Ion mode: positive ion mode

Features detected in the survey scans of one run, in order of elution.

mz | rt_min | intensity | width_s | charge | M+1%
609.604 | 16.87 | 3.4e1 | 10 | - | -
580.181 | 16.87 | 3.2e1 | 5 | - | -
482.460 | 16.87 | 2.3e1 | 5 | - | -
564.548 | 16.88 | 6.5e1 | 11 | 1 | 51
605.577 | 16.88 | 3.0e1 | 8 | - | -
563.527 | 16.88 | 2.6e1 | 4 | - | -
632.609 | 16.89 | 5.0e1 | 10 | - | -
550.524 | 16.89 | 4.4e1 | 6 | - | -
357.259 | 16.89 | 4.2e1 | 7 | - | -
680.687 | 16.89 | 2.3e1 | 10 | - | -
532.471 | 16.90 | 3.3e1 | 6 | - | -
103.959 | 16.90 | 2.2e1 | 9 | - | -
578.565 | 16.90 | 6.3e1 | 17 | 1 | 49
576.545 | 16.90 | 5.0e1 | 5 | - | -
548.507 | 16.90 | 4.0e1 | 7 | - | -
534.506 | 16.90 | 3.8e1 | 6 | - | -
492.441 | 16.90 | 2.6e1 | 7 | - | -
591.546 | 16.90 | 2.6e1 | 5 | - | -
102.091 | 16.90 | 2.1e1 | 8 | - | -
521.482 | 16.90 | 2.1e1 | 6 | - | -
590.565 | 16.91 | 5.3e1 | 6 | 1 | 42
182.191 | 16.91 | 4.5e1 | 7 | - | -
146.979 | 16.91 | 4.0e1 | 16 | - | -
551.547 | 16.91 | 3.2e1 | 4 | - | -
638.644 | 16.91 | 3.0e1 | 7 | - | -
661.638 | 16.91 | 2.1e1 | 4 | - | -
480.450 | 16.91 | 2.0e1 | 6 | - | -
129.986 | 16.91 | 1.8e1 | 9 | - | -
592.580 | 16.92 | 6.1e1 | 6 | - | -
524.522 | 16.92 | 4.3e1 | 7 | - | -
672.631 | 16.92 | 2.9e1 | 4 | - | -
674.650 | 16.92 | 2.7e1 | 5 | - | -
498.488 | 16.92 | 2.1e1 | 3 | - | -
596.599 | 16.93 | 5.2e1 | 5 | - | -
636.634 | 16.93 | 5.0e1 | 5 | - | -
338.344 | 16.93 | 4.9e1 | 7 | - | -
510.500 | 16.93 | 4.2e1 | 8 | - | -
313.239 | 16.93 | 3.1e1 | 5 | - | -
658.623 | 16.93 | 2.7e1 | 6 | - | -
569.586 | 16.93 | 1.8e1 | 6 | - | -
